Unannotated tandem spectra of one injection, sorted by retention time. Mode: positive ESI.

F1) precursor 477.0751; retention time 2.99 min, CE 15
#m/z,abundance %
126.952,4
131.083,3
148.987,3
173.097,3
178.035,12
186.046,3
191.070,3
197.007,3
197.084,6
199.007,4
203.070,8
207.067,5
209.117,7
217.085,5
221.050,6
225.078,12
225.083,5
240.065,4
244.043,4
247.083,5
257.085,4
280.702,4
368.774,4
381.040,4
397.119,100
398.041,4
398.112,7
398.125,8
399.100,7
399.113,5
399.124,4
400.127,4
401.112,3
409.973,3
422.813,4
477.081,8

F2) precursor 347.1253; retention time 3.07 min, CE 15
#m/z,abundance %
105.073,6
109.011,11
111.008,11
123.046,15
147.077,4
147.117,6
147.985,9
149.030,4
150.038,81
151.039,35
152.034,43
156.888,5
173.144,4
175.110,4
176.084,5
178.031,61
179.036,100
179.056,5
180.026,38
181.033,9
186.902,6
199.006,7
200.040,4
204.066,5
204.823,5
209.060,5
212.870,6
217.085,6
219.101,4
226.968,5
230.052,10
238.162,5
254.155,4
284.206,7
291.052,5
330.136,4

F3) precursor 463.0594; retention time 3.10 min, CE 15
#m/z,abundance %
150.037,3
178.033,6
383.103,100
384.107,23
385.103,8

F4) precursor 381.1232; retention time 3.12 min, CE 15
#m/z,abundance %
104.985,51
107.089,40
133.103,48
133.983,83
135.080,100
141.078,37
144.084,52
162.081,48
164.039,63
173.058,72
176.961,48
177.083,39
178.054,48
188.050,54
190.048,44
193.776,85
197.996,45
202.045,44
203.068,52
206.082,70
207.134,69
218.942,43
221.029,61
240.831,43
240.884,39
242.049,46
261.129,54
280.144,54
282.973,63
286.865,39
289.977,52
305.095,39
323.014,39
347.080,39
358.014,63
364.187,43

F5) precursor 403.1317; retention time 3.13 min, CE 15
#m/z,abundance %
109.010,7
117.058,100
118.067,6
121.068,8
133.065,14
136.022,8
138.036,8
148.022,29
149.028,10
149.058,17
149.063,6
150.038,60
151.040,8
152.032,9
160.064,19
161.059,28
161.066,10
166.030,8
177.055,19
190.086,10
193.041,27
194.027,8
194.046,7
224.078,9
231.067,6
246.992,6
268.064,20
278.118,17
282.056,7
285.107,9
297.105,12
298.090,11
325.098,7
338.137,7
344.115,10
385.118,10

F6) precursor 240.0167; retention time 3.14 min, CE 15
#m/z,abundance %
107.089,54
121.067,57
122.020,41
123.043,35
124.007,91
127.055,48
131.017,78
133.029,41
134.899,43
136.053,46
153.071,43
167.085,33
173.029,65
181.090,100
190.932,67
197.997,37
198.113,46
200.009,39
203.076,83
205.092,43
211.063,46
224.092,33

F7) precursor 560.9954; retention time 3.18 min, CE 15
#m/z,abundance %
113.940,25
119.836,28
127.992,32
148.002,73
149.132,38
154.002,40
158.093,31
178.030,89
179.034,42
190.063,37
204.979,37
206.114,42
206.122,100
211.072,32
219.177,28
222.037,23
229.153,23
247.944,34
253.136,41
269.982,29
282.914,26
296.090,29
321.190,32
331.084,31
352.810,25
364.100,31
369.209,34
383.154,38
392.152,28
434.181,37
434.189,41
449.180,34
459.216,35
460.223,28
495.397,75
532.795,32

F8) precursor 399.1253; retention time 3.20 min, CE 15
#m/z,abundance %
114.971,26
115.985,22
117.068,40
121.104,30
123.077,62
130.973,38
132.048,40
141.019,23
150.916,41
153.025,27
163.113,33
175.114,56
178.032,59
181.011,48
189.869,36
191.092,25
193.110,34
207.070,60
213.058,42
214.045,30
224.099,29
225.005,27
231.132,25
233.025,27
241.024,30
241.047,41
245.084,58
249.107,26
261.009,25
265.945,25
273.079,33
323.863,44
343.190,33
353.149,25
362.045,100
364.178,23

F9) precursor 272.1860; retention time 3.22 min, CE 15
#m/z,abundance %
119.032,40
119.051,28
125.866,26
129.069,39
132.048,39
132.908,46
135.080,46
136.930,40
151.000,25
153.071,63
157.016,28
161.025,100
168.078,33
172.062,49
172.863,26
173.008,26
185.130,37
187.810,26
189.020,39
192.081,40
195.134,32
198.126,28
198.932,51
225.861,81
226.158,33
231.109,61
238.057,39
239.060,28
243.061,54

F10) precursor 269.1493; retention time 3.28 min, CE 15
#m/z,abundance %
101.041,46
104.060,40
132.906,31
140.061,93
141.072,28
142.982,35
147.042,39
148.045,65
148.919,26
148.925,50
150.915,28
155.062,38
161.097,36
163.035,25
166.007,41
166.030,36
166.934,28
173.971,51
174.131,39
175.005,26
181.102,42
183.097,26
185.130,45
187.107,38
191.926,35
196.102,61
201.977,46
202.800,49
207.069,100
210.152,39
213.940,26
224.114,72
226.111,26
227.115,24
227.949,30
241.074,39

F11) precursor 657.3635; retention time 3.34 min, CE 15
#m/z,abundance %
138.881,20
175.149,23
188.065,46
195.026,35
197.132,35
251.108,31
274.088,31
296.077,23
302.134,55
304.094,27
316.111,27
317.171,39
333.207,23
337.088,34
339.173,32
345.136,23
345.152,23
346.871,37
352.294,32
386.743,21
400.149,20
435.927,30
445.419,37
462.019,31
475.056,32
480.809,49
481.039,20
481.951,21
490.819,59
540.295,21
571.816,30
577.107,38
633.303,28
639.128,23
657.370,100

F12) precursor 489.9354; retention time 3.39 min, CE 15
#m/z,abundance %
109.066,60
118.970,30
129.069,24
136.074,29
140.075,41
167.084,31
174.070,32
183.066,45
192.039,33
242.083,51
245.132,35
250.144,100
255.107,26
265.934,32
267.102,29
274.106,40
287.110,51
301.065,28
312.021,50
313.106,28
315.123,69
318.988,29
321.128,41
331.737,27
335.152,29
351.734,28
353.165,29
380.139,46
390.221,69
403.232,33
410.275,35
434.122,36
445.169,29
460.458,29
473.238,41
489.940,99

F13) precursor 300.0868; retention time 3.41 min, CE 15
#m/z,abundance %
107.087,28
112.899,23
125.979,22
132.970,100
133.026,34
137.044,20
139.021,25
140.961,40
152.060,59
155.996,19
157.900,23
164.996,18
167.076,27
170.991,22
174.097,30
178.931,29
182.099,33
184.013,25
185.072,19
186.970,33
200.865,69
202.837,23
204.044,54
207.068,34
208.992,25
214.164,24
216.023,46
219.081,27
219.883,46
225.063,25
241.100,23
258.118,29
268.130,24
278.855,59
284.257,28
284.814,27

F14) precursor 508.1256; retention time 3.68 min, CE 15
#m/z,abundance %
107.051,14
120.081,19
131.826,15
138.017,17
162.001,14
178.034,27
179.032,42
180.052,38
196.046,75
198.198,26
204.042,19
213.035,23
219.081,34
227.886,23
235.109,32
236.104,16
236.156,19
237.032,14
239.944,14
260.049,19
284.932,14
297.018,24
311.183,14
314.077,14
330.079,15
331.156,14
331.206,100
332.099,24
379.130,14
382.060,22
387.152,24
399.659,27
417.928,29
428.313,19
432.749,23
450.095,16

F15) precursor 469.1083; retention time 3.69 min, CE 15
#m/z,abundance %
132.961,23
134.977,16
135.116,26
142.940,18
150.036,20
169.099,14
178.034,17
192.925,13
208.090,24
211.109,18
221.135,37
232.845,14
233.085,17
244.103,16
249.060,30
275.132,37
279.086,18
280.793,13
288.240,14
293.144,78
293.151,71
293.179,21
294.152,37
295.187,100
297.195,14
321.186,28
328.064,17
333.209,27
335.158,77
349.184,16
363.803,17
391.146,17
402.153,20
406.150,16
409.217,20
453.174,15

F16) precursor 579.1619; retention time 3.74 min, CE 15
#m/z,abundance %
150.036,30
161.059,35
161.977,52
162.091,42
178.032,88
202.047,29
209.074,29
236.078,34
239.089,75
251.734,32
257.810,31
279.049,48
282.056,58
296.077,35
296.358,51
297.077,35
310.886,29
311.917,38
313.348,37
331.215,31
349.781,75
372.716,71
387.040,29
403.200,63
408.126,52
439.011,32
440.126,40
461.111,32
477.360,42
479.118,37
488.149,38
496.591,32
515.317,34
519.259,63
538.970,48
539.666,100

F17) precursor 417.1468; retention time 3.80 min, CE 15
#m/z,abundance %
116.988,100
126.987,46
138.057,56
138.985,44
141.972,61
142.008,50
150.040,72
157.066,72
161.065,65
164.868,53
169.207,48
170.004,44
174.077,44
177.125,56
183.013,44
185.103,46
185.109,44
186.098,40
190.007,87
192.997,61
196.017,46
196.986,50
214.874,57
222.031,100
225.947,52
226.016,69
232.059,83
242.077,46
253.012,41
279.065,65
279.978,52
313.074,57
316.099,46
331.999,80
339.830,43
343.072,46

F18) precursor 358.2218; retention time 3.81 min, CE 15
#m/z,abundance %
109.971,31
130.066,33
131.085,34
132.907,76
150.036,30
153.017,40
157.074,32
158.042,33
174.073,23
178.033,29
179.042,33
183.102,80
192.982,31
207.036,30
209.836,41
220.080,31
225.100,28
226.019,33
227.844,27
233.088,56
240.112,71
243.025,44
260.024,33
264.046,41
271.168,31
280.092,41
281.870,31
282.159,23
285.966,100
294.175,27
298.070,27
301.067,43
316.150,27
339.143,21
340.120,20

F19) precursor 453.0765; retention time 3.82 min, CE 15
#m/z,abundance %
109.084,20
123.082,27
127.008,24
136.013,31
137.006,21
139.957,51
149.006,23
150.037,100
175.079,22
178.034,42
191.107,33
197.022,29
201.024,27
207.056,40
215.050,21
216.085,21
217.035,21
218.121,28
249.100,25
253.995,22
261.113,28
270.092,22
275.160,21
277.137,40
277.177,42
279.152,42
280.191,21
281.125,29
290.966,25
315.023,31
342.280,26
345.060,28
355.047,21
362.030,26
375.086,40
421.113,33

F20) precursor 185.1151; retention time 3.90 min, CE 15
#m/z,abundance %
101.051,40
101.893,39
125.078,63
128.064,25
129.070,61
130.069,33
131.085,100
134.889,25
134.973,28
137.062,33
147.012,58
152.918,35
158.069,30
160.919,53
169.079,40
171.028,68
171.078,25
181.888,37
185.116,28

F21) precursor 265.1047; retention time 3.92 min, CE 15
#m/z,abundance %
115.056,29
130.047,55
132.905,88
136.929,52
140.044,31
146.069,33
146.116,34
149.907,26
150.034,50
151.921,100
154.942,64
156.817,51
156.886,52
162.009,31
164.964,41
165.054,64
166.935,43
168.091,33
170.064,31
182.884,41
183.033,33
184.882,57
191.930,43
193.058,72
234.130,38
244.905,36
244.940,41
252.725,59
261.129,38

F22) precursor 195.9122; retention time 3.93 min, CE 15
#m/z,abundance %
109.101,100
117.937,53
121.029,78
128.069,44
153.074,61
154.967,78
158.975,69

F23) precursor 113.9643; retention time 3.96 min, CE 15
#m/z,abundance %
114.067,100

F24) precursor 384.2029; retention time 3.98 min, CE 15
#m/z,abundance %
106.979,10
108.023,9
146.074,8
146.947,8
150.038,8
152.080,8
173.128,8
177.916,7
181.084,13
196.088,7
205.047,10
206.109,14
207.103,12
224.194,8
238.076,9
245.952,8
250.791,12
256.057,7
288.965,25
291.122,9
292.147,14
304.222,13
327.017,8
333.020,12
333.375,10
340.654,11
344.112,11
354.277,8
357.277,7
365.745,7
366.084,7
372.750,7
376.011,11
377.337,8
378.457,16
384.202,100

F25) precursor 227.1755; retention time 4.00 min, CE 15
#m/z,abundance %
100.935,34
117.002,49
124.936,27
144.051,20
149.907,100
150.913,22
153.906,26
162.060,37
190.932,22
193.961,33
202.975,22

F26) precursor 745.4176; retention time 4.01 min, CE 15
#m/z,abundance %
135.907,2
220.017,3
277.779,2
298.099,2
325.112,3
325.900,3
328.232,3
393.345,3
404.155,3
417.227,4
478.060,2
488.812,3
495.116,3
504.941,4
515.466,5
517.165,7
526.375,3
531.785,3
544.855,6
562.199,3
569.215,2
571.895,5
577.459,4
580.669,4
640.712,6
653.830,3
661.308,2
673.495,3
681.771,3
683.726,3
707.603,5
745.411,100

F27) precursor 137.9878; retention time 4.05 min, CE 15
#m/z,abundance %
107.881,100
120.463,35
136.445,13

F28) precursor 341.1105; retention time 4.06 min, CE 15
#m/z,abundance %
121.066,62
121.976,48
124.002,38
129.981,75
131.050,77
136.111,95
143.845,39
150.916,50
154.008,65
157.066,55
161.883,38
163.080,85
170.001,40
170.098,75
182.072,38
187.125,95
192.026,73
197.213,38
218.829,48
219.065,77
230.785,75
234.897,83
239.996,60
243.199,38
250.092,52
250.949,80
256.944,38
261.911,100
270.088,38
273.010,48
278.115,50
292.096,60
295.786,45
302.333,38
303.846,52
311.133,88

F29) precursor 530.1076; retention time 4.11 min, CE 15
#m/z,abundance %
223.763,3
268.177,2
311.979,2
319.137,2
323.081,5
354.077,100
355.080,16
355.115,5
356.073,3
454.335,2
473.211,3
530.104,11

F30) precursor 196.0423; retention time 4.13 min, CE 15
#m/z,abundance %
106.126,14
107.051,21
108.057,30
110.039,11
111.045,100
113.975,19
116.058,19
116.927,18
116.931,9
117.070,12
117.936,20
123.044,25
123.079,16
128.128,13
134.095,39
136.048,19
136.054,28
137.061,52
139.006,15
139.040,65
143.087,12
151.079,16
152.109,15
153.056,15
154.065,69
164.050,15
167.035,23
168.036,27
169.084,17
180.044,14
181.049,15
182.058,36

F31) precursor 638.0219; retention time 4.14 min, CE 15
#m/z,abundance %
114.090,40
116.072,21
117.066,53
141.103,47
145.062,65
158.093,25
159.078,27
159.112,66
175.117,50
183.113,21
183.150,37
186.086,45
187.073,34
198.084,31
200.141,23
214.082,80
232.095,69
285.157,26
292.207,23
331.120,21
344.204,29
389.246,30
486.304,91
487.227,36
487.300,36
501.769,22
535.197,25
543.314,40
543.327,75
569.856,34
584.335,30
598.373,37
613.374,100
628.833,32
632.359,27
638.020,40

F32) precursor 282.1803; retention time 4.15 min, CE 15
#m/z,abundance %
105.002,64
109.982,93
110.934,63
110.987,36
113.976,45
116.014,37
121.982,32
125.063,36
127.023,100
134.095,59
138.026,34
139.038,49
146.988,37
147.985,47
153.028,39
153.054,46
155.986,38
168.000,34
169.085,43
176.992,49
180.024,32
181.051,34
185.056,45
192.977,39
195.100,87
196.069,33
197.082,59
197.999,32
201.054,41
207.013,41
223.026,37
225.020,50
238.067,45
241.994,38
242.886,53
259.095,47

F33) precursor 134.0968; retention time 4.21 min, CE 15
#m/z,abundance %
118.061,100

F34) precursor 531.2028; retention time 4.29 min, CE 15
#m/z,abundance %
129.101,85
175.022,60
176.846,63
191.031,46
219.030,43
222.883,69
250.914,60
280.091,91
297.870,57
299.095,54
302.130,40
309.062,83
318.096,77
325.060,63
338.162,40
340.142,46
355.130,100
355.165,43
356.178,49
367.986,40
380.033,43
392.301,49
393.300,80
404.148,63
431.108,46
465.968,80
473.024,54
515.194,80

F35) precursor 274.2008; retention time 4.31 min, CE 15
#m/z,abundance %
124.108,47
125.829,47
130.050,75
130.084,39
130.970,41
131.088,42
133.914,61
144.982,50
149.908,100
157.072,69
159.042,72
160.989,44
163.980,47
166.888,39
167.918,97
170.027,45
177.898,41
185.029,47
187.212,55
188.778,41
189.890,66
191.993,64
192.101,73
195.020,66
200.823,89
204.091,38
205.123,39
211.039,62
212.264,61
215.121,38
226.197,50
234.091,53
244.991,64
249.931,38
262.076,45
265.124,47

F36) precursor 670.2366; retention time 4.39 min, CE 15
#m/z,abundance %
110.978,6
128.005,10
130.050,4
140.987,12
154.018,17
155.003,5
155.998,10
167.005,4
179.038,5
182.015,9
210.009,36
211.015,5
224.059,4
225.055,5
239.084,11
240.086,7
252.093,5
257.099,3
267.068,4
280.087,100
281.092,52
282.099,5
283.095,8
298.097,58
299.096,5
299.104,11
327.085,4
342.089,15
384.099,6
397.107,4
403.087,4
410.112,7
494.207,4
495.216,6
500.111,7
670.238,6

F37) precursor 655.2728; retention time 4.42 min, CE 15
#m/z,abundance %
136.992,8
151.993,9
178.033,10
185.018,6
206.087,19
225.018,7
230.009,7
232.055,6
236.981,7
265.121,100
266.107,18
268.917,7
275.124,9
279.093,11
288.704,6
308.071,7
309.112,15
310.086,6
312.066,7
315.128,8
337.141,8
349.099,10
379.072,16
386.100,10
435.254,21
493.991,9
496.355,17
574.098,8
579.229,7
580.837,12
593.956,6
630.908,7
637.254,9
637.265,26
639.258,7
655.276,77

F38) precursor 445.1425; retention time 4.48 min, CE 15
#m/z,abundance %
119.019,35
123.013,42
128.051,48
135.120,52
147.998,68
149.996,26
153.060,48
153.970,31
157.897,25
166.931,46
167.124,35
175.020,52
190.028,33
191.077,46
195.984,49
203.037,41
214.941,41
217.109,27
233.032,56
236.105,27
251.102,26
264.042,46
268.805,31
269.102,27
273.054,26
273.109,100
273.148,40
283.095,27
284.936,45
288.094,26
289.246,27
314.086,29
317.110,25
378.026,41
387.970,35
443.009,50

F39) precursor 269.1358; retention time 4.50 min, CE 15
#m/z,abundance %
100.949,36
102.915,31
114.024,37
129.064,34
132.906,64
132.989,27
144.894,29
147.079,37
153.136,33
155.016,37
168.081,41
170.174,29
172.812,51
173.023,37
184.064,43
185.819,36
186.029,33
186.882,29
187.086,41
188.811,29
192.928,46
195.960,54
196.877,36
197.133,43
206.123,43
208.076,28
217.183,39
225.181,37
226.011,100
240.152,39
244.148,31
247.311,66
251.958,36
257.009,33
261.135,51
266.068,40

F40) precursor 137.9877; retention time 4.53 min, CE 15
#m/z,abundance %
104.352,66
109.577,100
122.670,65

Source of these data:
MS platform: Waters SYNAPT G2-S
